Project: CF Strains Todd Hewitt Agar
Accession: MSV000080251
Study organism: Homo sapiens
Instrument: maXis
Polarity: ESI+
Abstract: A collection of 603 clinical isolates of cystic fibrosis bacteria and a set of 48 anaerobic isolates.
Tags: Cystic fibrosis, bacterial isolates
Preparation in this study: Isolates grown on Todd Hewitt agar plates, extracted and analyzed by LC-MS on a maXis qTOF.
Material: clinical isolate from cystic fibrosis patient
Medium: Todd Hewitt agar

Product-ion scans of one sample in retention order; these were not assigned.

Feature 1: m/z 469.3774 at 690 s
* Peak: 104.971 / 29
* Peak: 119.921 / 17
* Peak: 140.970 / 22
* Peak: 142.936 / 18
* Peak: 162.047 / 15
* Peak: 164.147 / 20
* Peak: 174.049 / 21
* Peak: 175.029 / 18
* Peak: 176.065 / 28
* Peak: 184.890 / 21
* Peak: 186.909 / 26
* Peak: 199.087 / 25
* Peak: 229.101 / 22
* Peak: 230.985 / 17
* Peak: 242.841 / 28
* Peak: 246.951 / 23
* Peak: 258.840 / 16
* Peak: 266.842 / 18
* Peak: 287.173 / 27
* Peak: 288.186 / 17
* Peak: 301.142 / 22
* Peak: 311.082 / 27
* Peak: 339.255 / 21
* Peak: 399.161 / 19
* Peak: 400.990 / 20
* Peak: 425.292 / 17
* Peak: 429.307 / 24
* Peak: 438.920 / 24
* Peak: 454.444 / 17
* Peak: 466.344 / 21
* Peak: 466.395 / 18
* Peak: 466.529 / 16
* Peak: 467.354 / 16
* Peak: 467.399 / 19
* Peak: 467.539 / 16
* Peak: 469.373 / 100

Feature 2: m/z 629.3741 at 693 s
* Peak: 115.074 / 9
* Peak: 135.001 / 7
* Peak: 147.036 / 7
* Peak: 158.964 / 8
* Peak: 162.050 / 8
* Peak: 176.070 / 7
* Peak: 200.960 / 7
* Peak: 222.272 / 6
* Peak: 226.953 / 11
* Peak: 255.977 / 7
* Peak: 270.970 / 10
* Peak: 304.127 / 8
* Peak: 328.857 / 7
* Peak: 328.991 / 11
* Peak: 341.317 / 7
* Peak: 349.233 / 7
* Peak: 353.286 / 7
* Peak: 355.790 / 8
* Peak: 363.875 / 8
* Peak: 367.285 / 8
* Peak: 425.121 / 7
* Peak: 430.709 / 7
* Peak: 445.350 / 6
* Peak: 446.328 / 6
* Peak: 466.822 / 10
* Peak: 515.332 / 7
* Peak: 519.143 / 7
* Peak: 523.464 / 6
* Peak: 524.602 / 11
* Peak: 531.505 / 7
* Peak: 559.552 / 8
* Peak: 561.345 / 8
* Peak: 562.339 / 6
* Peak: 570.966 / 7
* Peak: 627.352 / 10
* Peak: 629.374 / 100

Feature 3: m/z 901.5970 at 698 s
* Peak: 81.032 / 11
* Peak: 87.044 / 16
* Peak: 88.048 / 13
* Peak: 116.084 / 10
* Peak: 145.084 / 10
* Peak: 157.143 / 10
* Peak: 175.134 / 22
* Peak: 200.119 / 28
* Peak: 203.129 / 23
* Peak: 204.130 / 10
* Peak: 215.139 / 14
* Peak: 226.952 / 12
* Peak: 229.141 / 23
* Peak: 233.173 / 22
* Peak: 235.165 / 12
* Peak: 242.303 / 11
* Peak: 258.164 / 25
* Peak: 261.161 / 20
* Peak: 316.205 / 10
* Peak: 319.248 / 14
* Peak: 345.730 / 12
* Peak: 359.199 / 10
* Peak: 360.255 / 12
* Peak: 362.923 / 17
* Peak: 374.743 / 10
* Peak: 410.762 / 11
* Peak: 422.885 / 10
* Peak: 583.910 / 12
* Peak: 721.753 / 11
* Peak: 769.593 / 10
* Peak: 855.016 / 10
* Peak: 858.000 / 11
* Peak: 899.105 / 18
* Peak: 899.141 / 24
* Peak: 899.618 / 36
* Peak: 901.596 / 100

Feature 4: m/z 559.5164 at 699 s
* Peak: 158.972 / 9
* Peak: 181.953 / 6
* Peak: 184.982 / 6
* Peak: 200.954 / 6
* Peak: 201.058 / 8
* Peak: 217.024 / 7
* Peak: 218.916 / 9
* Peak: 226.959 / 10
* Peak: 231.101 / 7
* Peak: 270.977 / 9
* Peak: 276.082 / 7
* Peak: 281.299 / 14
* Peak: 285.875 / 7
* Peak: 290.116 / 6
* Peak: 292.953 / 6
* Peak: 310.031 / 6
* Peak: 312.016 / 10
* Peak: 314.986 / 6
* Peak: 329.188 / 7
* Peak: 352.811 / 8
* Peak: 367.071 / 9
* Peak: 383.911 / 9
* Peak: 461.972 / 8
* Peak: 471.416 / 8
* Peak: 492.136 / 6
* Peak: 503.281 / 7
* Peak: 515.312 / 12
* Peak: 516.318 / 7
* Peak: 517.317 / 8
* Peak: 519.366 / 8
* Peak: 536.350 / 11
* Peak: 547.573 / 8
* Peak: 552.066 / 7
* Peak: 557.333 / 6
* Peak: 557.426 / 10
* Peak: 559.513 / 100

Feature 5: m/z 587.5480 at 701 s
* Peak: 90.975 / 10
* Peak: 138.903 / 6
* Peak: 160.122 / 5
* Peak: 162.053 / 6
* Peak: 175.040 / 9
* Peak: 176.064 / 11
* Peak: 181.945 / 5
* Peak: 184.895 / 5
* Peak: 185.897 / 6
* Peak: 190.042 / 5
* Peak: 213.013 / 7
* Peak: 216.924 / 8
* Peak: 218.923 / 6
* Peak: 226.948 / 12
* Peak: 245.006 / 7
* Peak: 245.146 / 5
* Peak: 256.973 / 5
* Peak: 257.069 / 5
* Peak: 260.943 / 6
* Peak: 283.016 / 5
* Peak: 284.912 / 8
* Peak: 352.748 / 5
* Peak: 352.897 / 10
* Peak: 381.225 / 5
* Peak: 384.290 / 6
* Peak: 391.911 / 5
* Peak: 396.335 / 6
* Peak: 400.999 / 5
* Peak: 459.365 / 7
* Peak: 512.745 / 5
* Peak: 529.503 / 7
* Peak: 532.412 / 8
* Peak: 540.567 / 5
* Peak: 583.920 / 6
* Peak: 585.997 / 5
* Peak: 587.551 / 100

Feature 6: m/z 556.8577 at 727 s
* Peak: 130.104 / 38
* Peak: 157.115 / 43
* Peak: 158.966 / 69
* Peak: 160.039 / 47
* Peak: 163.048 / 42
* Peak: 183.209 / 39
* Peak: 216.922 / 39
* Peak: 216.953 / 58
* Peak: 218.918 / 98
* Peak: 226.953 / 100
* Peak: 226.987 / 38
* Peak: 233.084 / 54
* Peak: 242.293 / 46
* Peak: 261.163 / 54
* Peak: 282.964 / 47
* Peak: 296.006 / 47
* Peak: 333.908 / 42
* Peak: 352.895 / 67
* Peak: 353.053 / 46
* Peak: 355.182 / 40
* Peak: 389.387 / 41
* Peak: 420.149 / 39
* Peak: 420.887 / 41
* Peak: 424.881 / 39
* Peak: 467.194 / 44
* Peak: 478.915 / 62
* Peak: 486.980 / 44
* Peak: 487.967 / 56
* Peak: 519.359 / 45
* Peak: 530.847 / 42
* Peak: 540.463 / 47
* Peak: 554.366 / 45
* Peak: 554.444 / 48
* Peak: 554.852 / 42
* Peak: 554.922 / 70
* Peak: 554.967 / 44

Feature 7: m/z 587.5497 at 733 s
* Peak: 69.074 / 8
* Peak: 82.944 / 8
* Peak: 90.976 / 11
* Peak: 128.950 / 9
* Peak: 130.159 / 9
* Peak: 132.991 / 10
* Peak: 138.901 / 8
* Peak: 139.969 / 10
* Peak: 158.968 / 28
* Peak: 164.923 / 12
* Peak: 176.066 / 10
* Peak: 177.068 / 10
* Peak: 185.150 / 10
* Peak: 199.135 / 8
* Peak: 211.031 / 9
* Peak: 216.921 / 12
* Peak: 218.921 / 9
* Peak: 222.877 / 10
* Peak: 226.947 / 14
* Peak: 243.943 / 11
* Peak: 249.934 / 8
* Peak: 268.847 / 9
* Peak: 269.147 / 9
* Peak: 291.968 / 11
* Peak: 312.972 / 8
* Peak: 318.149 / 8
* Peak: 377.184 / 8
* Peak: 428.896 / 12
* Peak: 472.306 / 8
* Peak: 489.262 / 9
* Peak: 512.705 / 8
* Peak: 567.371 / 11
* Peak: 568.551 / 9
* Peak: 585.406 / 9
* Peak: 585.445 / 9
* Peak: 587.549 / 100

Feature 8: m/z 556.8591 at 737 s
* Peak: 142.103 / 33
* Peak: 158.014 / 22
* Peak: 158.963 / 100
* Peak: 160.032 / 33
* Peak: 161.022 / 27
* Peak: 177.064 / 32
* Peak: 178.083 / 28
* Peak: 184.013 / 37
* Peak: 200.954 / 32
* Peak: 216.919 / 32
* Peak: 216.951 / 26
* Peak: 218.918 / 21
* Peak: 221.055 / 38
* Peak: 226.951 / 35
* Peak: 227.960 / 23
* Peak: 254.252 / 45
* Peak: 272.274 / 24
* Peak: 284.285 / 26
* Peak: 284.820 / 26
* Peak: 297.130 / 33
* Peak: 298.262 / 28
* Peak: 311.184 / 23
* Peak: 328.043 / 21
* Peak: 351.230 / 27
* Peak: 352.106 / 23
* Peak: 419.984 / 27
* Peak: 496.548 / 22
* Peak: 499.365 / 21
* Peak: 504.237 / 24
* Peak: 513.369 / 23
* Peak: 513.501 / 28
* Peak: 515.323 / 31
* Peak: 519.387 / 24
* Peak: 537.064 / 24
* Peak: 537.442 / 28
* Peak: 538.457 / 22

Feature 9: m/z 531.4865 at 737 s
* Peak: 90.977 / 23
* Peak: 132.993 / 14
* Peak: 135.005 / 14
* Peak: 158.964 / 32
* Peak: 159.967 / 20
* Peak: 175.011 / 7
* Peak: 175.035 / 10
* Peak: 176.068 / 10
* Peak: 177.077 / 12
* Peak: 184.894 / 8
* Peak: 186.883 / 12
* Peak: 200.955 / 11
* Peak: 201.956 / 8
* Peak: 226.954 / 23
* Peak: 227.963 / 13
* Peak: 252.962 / 7
* Peak: 256.964 / 9
* Peak: 297.011 / 11
* Peak: 301.147 / 8
* Peak: 311.284 / 9
* Peak: 329.168 / 10
* Peak: 329.255 / 13
* Peak: 337.042 / 11
* Peak: 358.433 / 8
* Peak: 359.208 / 9
* Peak: 370.367 / 12
* Peak: 370.853 / 11
* Peak: 440.778 / 10
* Peak: 459.222 / 12
* Peak: 466.214 / 9
* Peak: 466.343 / 11
* Peak: 487.278 / 10
* Peak: 487.326 / 8
* Peak: 488.336 / 8
* Peak: 510.319 / 11
* Peak: 531.487 / 100

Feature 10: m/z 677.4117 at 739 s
* Peak: 90.988 / 12
* Peak: 119.092 / 14
* Peak: 145.088 / 10
* Peak: 158.968 / 11
* Peak: 177.090 / 11
* Peak: 181.056 / 14
* Peak: 181.088 / 10
* Peak: 192.973 / 13
* Peak: 193.164 / 11
* Peak: 200.856 / 11
* Peak: 200.956 / 15
* Peak: 201.014 / 12
* Peak: 217.119 / 14
* Peak: 241.055 / 12
* Peak: 245.072 / 10
* Peak: 269.993 / 12
* Peak: 270.982 / 14
* Peak: 284.262 / 12
* Peak: 298.977 / 10
* Peak: 351.787 / 12
* Peak: 353.160 / 9
* Peak: 388.841 / 10
* Peak: 393.188 / 12
* Peak: 399.131 / 12
* Peak: 405.996 / 12
* Peak: 408.459 / 10
* Peak: 446.670 / 17
* Peak: 474.920 / 9
* Peak: 475.948 / 14
* Peak: 482.523 / 10
* Peak: 511.258 / 10
* Peak: 511.550 / 11
* Peak: 524.574 / 11
* Peak: 613.327 / 11
* Peak: 675.461 / 11
* Peak: 677.411 / 100

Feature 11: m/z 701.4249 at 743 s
* Peak: 82.945 / 18
* Peak: 90.043 / 12
* Peak: 142.938 / 13
* Peak: 158.965 / 14
* Peak: 161.018 / 15
* Peak: 176.063 / 12
* Peak: 215.174 / 12
* Peak: 216.918 / 11
* Peak: 216.938 / 13
* Peak: 226.948 / 100
* Peak: 228.954 / 14
* Peak: 260.178 / 13
* Peak: 270.001 / 12
* Peak: 301.148 / 11
* Peak: 311.011 / 14
* Peak: 311.298 / 16
* Peak: 312.032 / 13
* Peak: 331.177 / 12
* Peak: 343.124 / 12
* Peak: 394.945 / 11
* Peak: 406.333 / 11
* Peak: 411.385 / 13
* Peak: 430.922 / 15
* Peak: 439.223 / 12
* Peak: 458.222 / 12
* Peak: 493.003 / 13
* Peak: 517.321 / 15
* Peak: 631.393 / 13
* Peak: 645.367 / 11
* Peak: 656.973 / 15
* Peak: 675.480 / 12
* Peak: 698.451 / 13
* Peak: 698.949 / 20
* Peak: 699.367 / 12
* Peak: 699.472 / 17
* Peak: 701.427 / 75

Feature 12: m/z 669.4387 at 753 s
* Peak: 133.103 / 11
* Peak: 158.964 / 7
* Peak: 163.054 / 10
* Peak: 174.954 / 9
* Peak: 175.014 / 8
* Peak: 175.034 / 9
* Peak: 176.068 / 9
* Peak: 185.968 / 8
* Peak: 215.015 / 9
* Peak: 216.922 / 7
* Peak: 219.188 / 8
* Peak: 226.952 / 43
* Peak: 246.103 / 8
* Peak: 301.163 / 8
* Peak: 308.948 / 9
* Peak: 321.876 / 8
* Peak: 329.124 / 8
* Peak: 329.250 / 7
* Peak: 338.312 / 7
* Peak: 371.737 / 9
* Peak: 397.024 / 7
* Peak: 397.123 / 7
* Peak: 400.892 / 7
* Peak: 429.897 / 7
* Peak: 462.888 / 8
* Peak: 465.217 / 11
* Peak: 477.027 / 8
* Peak: 502.943 / 7
* Peak: 503.305 / 8
* Peak: 535.440 / 8
* Peak: 538.776 / 8
* Peak: 602.382 / 9
* Peak: 613.336 / 8
* Peak: 651.810 / 7
* Peak: 667.433 / 11
* Peak: 669.439 / 100

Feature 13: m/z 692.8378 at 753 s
* Peak: 90.978 / 19
* Peak: 158.963 / 14
* Peak: 165.127 / 12
* Peak: 172.939 / 13
* Peak: 175.043 / 15
* Peak: 216.923 / 45
* Peak: 218.919 / 21
* Peak: 226.953 / 100
* Peak: 233.115 / 13
* Peak: 233.176 / 12
* Peak: 269.872 / 19
* Peak: 276.975 / 12
* Peak: 282.316 / 17
* Peak: 283.973 / 12
* Peak: 284.911 / 16
* Peak: 294.934 / 15
* Peak: 320.864 / 19
* Peak: 352.898 / 14
* Peak: 362.924 / 20
* Peak: 397.298 / 16
* Peak: 416.269 / 18
* Peak: 420.873 / 25
* Peak: 428.040 / 12
* Peak: 508.993 / 13
* Peak: 535.330 / 14
* Peak: 535.394 / 15
* Peak: 536.335 / 20
* Peak: 536.443 / 15
* Peak: 549.482 / 32
* Peak: 550.507 / 27
* Peak: 591.399 / 16
* Peak: 592.396 / 17
* Peak: 629.515 / 12
* Peak: 647.457 / 21
* Peak: 648.454 / 16
* Peak: 648.607 / 19

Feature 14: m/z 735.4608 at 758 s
* Peak: 87.043 / 9
* Peak: 90.974 / 10
* Peak: 120.967 / 10
* Peak: 135.022 / 10
* Peak: 142.046 / 8
* Peak: 164.007 / 9
* Peak: 175.034 / 16
* Peak: 216.942 / 10
* Peak: 217.927 / 10
* Peak: 220.880 / 8
* Peak: 226.950 / 100
* Peak: 243.939 / 13
* Peak: 260.175 / 8
* Peak: 283.018 / 8
* Peak: 298.141 / 9
* Peak: 306.001 / 9
* Peak: 312.029 / 9
* Peak: 319.205 / 9
* Peak: 326.029 / 9
* Peak: 358.935 / 9
* Peak: 362.927 / 15
* Peak: 371.057 / 8
* Peak: 404.906 / 8
* Peak: 426.218 / 8
* Peak: 429.990 / 9
* Peak: 430.972 / 8
* Peak: 471.941 / 10
* Peak: 477.220 / 9
* Peak: 530.861 / 9
* Peak: 575.503 / 17
* Peak: 575.576 / 9
* Peak: 669.044 / 9
* Peak: 672.004 / 8
* Peak: 691.290 / 9
* Peak: 733.470 / 15
* Peak: 735.453 / 50

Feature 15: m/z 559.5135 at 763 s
* Peak: 79.052 / 8
* Peak: 80.948 / 12
* Peak: 82.942 / 6
* Peak: 87.041 / 8
* Peak: 90.978 / 9
* Peak: 120.002 / 7
* Peak: 127.015 / 10
* Peak: 148.931 / 6
* Peak: 158.965 / 11
* Peak: 162.058 / 7
* Peak: 162.992 / 7
* Peak: 178.007 / 7
* Peak: 183.069 / 6
* Peak: 184.973 / 6
* Peak: 190.039 / 6
* Peak: 190.966 / 6
* Peak: 200.949 / 7
* Peak: 216.917 / 13
* Peak: 218.916 / 6
* Peak: 219.078 / 7
* Peak: 221.865 / 9
* Peak: 226.950 / 16
* Peak: 230.982 / 7
* Peak: 284.085 / 7
* Peak: 286.930 / 9
* Peak: 288.934 / 6
* Peak: 294.936 / 6
* Peak: 320.395 / 6
* Peak: 472.995 / 6
* Peak: 499.287 / 7
* Peak: 515.313 / 27
* Peak: 515.392 / 6
* Peak: 521.394 / 7
* Peak: 557.406 / 9
* Peak: 557.459 / 6
* Peak: 559.513 / 100

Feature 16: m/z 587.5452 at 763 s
* Peak: 158.021 / 6
* Peak: 158.965 / 13
* Peak: 162.044 / 7
* Peak: 176.062 / 21
* Peak: 184.886 / 9
* Peak: 202.990 / 7
* Peak: 216.924 / 15
* Peak: 216.950 / 6
* Peak: 218.927 / 6
* Peak: 226.957 / 21
* Peak: 227.959 / 10
* Peak: 233.913 / 7
* Peak: 240.924 / 9
* Peak: 250.874 / 7
* Peak: 250.921 / 9
* Peak: 252.893 / 6
* Peak: 255.060 / 7
* Peak: 275.992 / 8
* Peak: 281.048 / 6
* Peak: 282.302 / 7
* Peak: 324.902 / 6
* Peak: 330.989 / 9
* Peak: 349.074 / 6
* Peak: 352.907 / 10
* Peak: 357.162 / 6
* Peak: 362.365 / 7
* Peak: 393.043 / 6
* Peak: 404.731 / 6
* Peak: 517.312 / 6
* Peak: 527.549 / 6
* Peak: 529.276 / 8
* Peak: 543.424 / 6
* Peak: 571.523 / 7
* Peak: 584.874 / 9
* Peak: 585.542 / 6
* Peak: 587.543 / 100

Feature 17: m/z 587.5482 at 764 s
* Peak: 47.925 / 12
* Peak: 59.039 / 13
* Peak: 90.972 / 14
* Peak: 104.085 / 15
* Peak: 135.025 / 10
* Peak: 158.968 / 21
* Peak: 163.994 / 12
* Peak: 172.984 / 13
* Peak: 175.029 / 18
* Peak: 176.030 / 14
* Peak: 176.063 / 20
* Peak: 180.892 / 11
* Peak: 181.953 / 12
* Peak: 194.031 / 10
* Peak: 202.891 / 10
* Peak: 216.921 / 14
* Peak: 217.930 / 11
* Peak: 226.953 / 19
* Peak: 242.848 / 11
* Peak: 244.984 / 9
* Peak: 256.810 / 13
* Peak: 293.222 / 12
* Peak: 297.980 / 14
* Peak: 304.223 / 13
* Peak: 337.963 / 12
* Peak: 360.953 / 11
* Peak: 363.105 / 10
* Peak: 365.161 / 12
* Peak: 384.850 / 12
* Peak: 401.078 / 11
* Peak: 417.242 / 10
* Peak: 460.153 / 16
* Peak: 472.776 / 12
* Peak: 484.125 / 11
* Peak: 549.439 / 13
* Peak: 587.549 / 100

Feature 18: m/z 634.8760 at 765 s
* Peak: 90.977 / 14
* Peak: 146.904 / 8
* Peak: 158.962 / 38
* Peak: 162.050 / 9
* Peak: 176.065 / 9
* Peak: 204.057 / 11
* Peak: 206.889 / 10
* Peak: 208.038 / 11
* Peak: 226.950 / 100
* Peak: 227.254 / 9
* Peak: 229.213 / 11
* Peak: 240.980 / 10
* Peak: 253.881 / 12
* Peak: 260.163 / 9
* Peak: 294.954 / 9
* Peak: 297.963 / 8
* Peak: 298.024 / 18
* Peak: 298.887 / 14
* Peak: 304.726 / 10
* Peak: 310.315 / 9
* Peak: 330.152 / 11
* Peak: 345.261 / 11
* Peak: 354.340 / 9
* Peak: 360.055 / 9
* Peak: 364.990 / 9
* Peak: 371.157 / 9
* Peak: 381.962 / 9
* Peak: 400.990 / 12
* Peak: 405.958 / 9
* Peak: 430.915 / 11
* Peak: 576.927 / 10
* Peak: 586.536 / 12
* Peak: 588.386 / 11
* Peak: 593.354 / 9
* Peak: 613.329 / 9
* Peak: 631.391 / 11

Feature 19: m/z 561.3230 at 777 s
* Peak: 105.006 / 9
* Peak: 118.082 / 12
* Peak: 135.001 / 12
* Peak: 158.962 / 9
* Peak: 161.014 / 10
* Peak: 162.052 / 10
* Peak: 162.995 / 7
* Peak: 184.880 / 11
* Peak: 189.059 / 7
* Peak: 190.975 / 12
* Peak: 218.918 / 13
* Peak: 226.953 / 15
* Peak: 270.972 / 9
* Peak: 273.070 / 8
* Peak: 282.974 / 7
* Peak: 298.099 / 9
* Peak: 298.999 / 8
* Peak: 301.983 / 9
* Peak: 311.316 / 10
* Peak: 327.333 / 10
* Peak: 329.076 / 8
* Peak: 352.941 / 10
* Peak: 353.057 / 7
* Peak: 357.177 / 11
* Peak: 397.299 / 9
* Peak: 474.328 / 10
* Peak: 484.102 / 9
* Peak: 489.395 / 11
* Peak: 513.335 / 7
* Peak: 532.323 / 7
* Peak: 558.642 / 8
* Peak: 559.168 / 10
* Peak: 559.380 / 100
* Peak: 559.516 / 57
* Peak: 559.615 / 8
* Peak: 561.325 / 60

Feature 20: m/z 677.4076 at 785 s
* Peak: 200.951 / 2
* Peak: 243.161 / 2
* Peak: 243.940 / 2
* Peak: 250.170 / 3
* Peak: 251.281 / 2
* Peak: 289.196 / 2
* Peak: 346.951 / 3
* Peak: 365.219 / 2
* Peak: 375.822 / 3
* Peak: 379.259 / 2
* Peak: 383.140 / 5
* Peak: 384.144 / 2
* Peak: 426.778 / 3
* Peak: 439.200 / 11
* Peak: 440.203 / 3
* Peak: 466.727 / 3
* Peak: 475.057 / 2
* Peak: 488.474 / 4
* Peak: 495.140 / 3
* Peak: 495.265 / 87
* Peak: 496.271 / 22
* Peak: 528.602 / 2
* Peak: 544.391 / 2
* Peak: 549.719 / 3
* Peak: 551.217 / 3
* Peak: 551.329 / 100
* Peak: 552.329 / 23
* Peak: 555.585 / 2
* Peak: 607.392 / 84
* Peak: 608.395 / 21
* Peak: 608.516 / 2
* Peak: 609.396 / 4
* Peak: 651.733 / 2
* Peak: 663.454 / 47
* Peak: 664.458 / 11
* Peak: 677.407 / 13

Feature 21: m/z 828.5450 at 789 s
* Peak: 69.087 / 7
* Peak: 90.974 / 6
* Peak: 124.086 / 22
* Peak: 151.075 / 7
* Peak: 162.104 / 10
* Peak: 164.094 / 7
* Peak: 165.113 / 27
* Peak: 166.098 / 100
* Peak: 167.081 / 7
* Peak: 167.119 / 8
* Peak: 185.886 / 8
* Peak: 200.954 / 8
* Peak: 218.950 / 7
* Peak: 226.954 / 11
* Peak: 244.151 / 6
* Peak: 262.042 / 6
* Peak: 294.937 / 6
* Peak: 311.022 / 7
* Peak: 331.233 / 9
* Peak: 352.906 / 6
* Peak: 362.924 / 12
* Peak: 420.892 / 8
* Peak: 422.874 / 12
* Peak: 428.175 / 6
* Peak: 430.948 / 7
* Peak: 491.986 / 7
* Peak: 538.396 / 7
* Peak: 556.860 / 6
* Peak: 558.857 / 8
* Peak: 609.402 / 6
* Peak: 664.446 / 10
* Peak: 685.520 / 6
* Peak: 686.440 / 12
* Peak: 695.805 / 6
* Peak: 760.485 / 16
* Peak: 761.489 / 10

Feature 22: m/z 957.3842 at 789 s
* Peak: 45.907 / 8
* Peak: 106.086 / 8
* Peak: 117.026 / 6
* Peak: 117.854 / 7
* Peak: 158.963 / 21
* Peak: 206.915 / 7
* Peak: 216.925 / 8
* Peak: 226.951 / 100
* Peak: 227.953 / 6
* Peak: 244.847 / 6
* Peak: 261.110 / 6
* Peak: 291.085 / 11
* Peak: 293.185 / 6
* Peak: 294.939 / 23
* Peak: 297.198 / 6
* Peak: 299.165 / 8
* Peak: 311.921 / 7
* Peak: 354.898 / 7
* Peak: 379.918 / 6
* Peak: 412.917 / 7
* Peak: 489.890 / 7
* Peak: 549.906 / 6
* Peak: 594.013 / 6
* Peak: 622.035 / 8
* Peak: 623.077 / 6
* Peak: 643.078 / 6
* Peak: 650.835 / 9
* Peak: 685.430 / 21
* Peak: 686.434 / 19
* Peak: 687.444 / 7
* Peak: 687.565 / 6
* Peak: 750.946 / 6
* Peak: 761.919 / 6
* Peak: 762.495 / 7
* Peak: 830.827 / 6
* Peak: 915.347 / 6

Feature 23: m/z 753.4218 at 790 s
* Peak: 88.110 / 10
* Peak: 90.090 / 9
* Peak: 90.978 / 10
* Peak: 206.055 / 11
* Peak: 226.952 / 38
* Peak: 226.979 / 9
* Peak: 227.955 / 7
* Peak: 277.067 / 8
* Peak: 319.216 / 8
* Peak: 327.006 / 9
* Peak: 354.890 / 9
* Peak: 383.004 / 10
* Peak: 404.909 / 9
* Peak: 412.892 / 8
* Peak: 457.841 / 9
* Peak: 483.141 / 8
* Peak: 528.949 / 9
* Peak: 551.343 / 7
* Peak: 551.435 / 8
* Peak: 560.948 / 8
* Peak: 566.877 / 9
* Peak: 586.252 / 7
* Peak: 607.384 / 9
* Peak: 614.496 / 10
* Peak: 617.510 / 8
* Peak: 618.523 / 9
* Peak: 618.564 / 9
* Peak: 649.405 / 8
* Peak: 669.410 / 8
* Peak: 685.436 / 100
* Peak: 686.441 / 53
* Peak: 686.605 / 8
* Peak: 688.479 / 8
* Peak: 691.893 / 11
* Peak: 734.508 / 9
* Peak: 750.493 / 8

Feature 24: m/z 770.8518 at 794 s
* Peak: 109.078 / 10
* Peak: 111.093 / 13
* Peak: 139.112 / 8
* Peak: 174.969 / 9
* Peak: 176.065 / 10
* Peak: 195.002 / 8
* Peak: 203.169 / 12
* Peak: 216.944 / 12
* Peak: 226.951 / 100
* Peak: 227.243 / 9
* Peak: 227.954 / 9
* Peak: 232.893 / 8
* Peak: 294.940 / 26
* Peak: 329.254 / 9
* Peak: 334.047 / 8
* Peak: 336.938 / 8
* Peak: 352.900 / 12
* Peak: 362.927 / 58
* Peak: 363.005 / 8
* Peak: 379.821 / 14
* Peak: 414.842 / 9
* Peak: 420.888 / 12
* Peak: 430.913 / 21
* Peak: 444.867 / 8
* Peak: 462.866 / 9
* Peak: 467.303 / 9
* Peak: 478.834 / 9
* Peak: 498.911 / 9
* Peak: 505.856 / 8
* Peak: 556.869 / 9
* Peak: 578.792 / 10
* Peak: 632.926 / 9
* Peak: 660.819 / 11
* Peak: 685.423 / 8
* Peak: 767.422 / 9
* Peak: 768.491 / 8
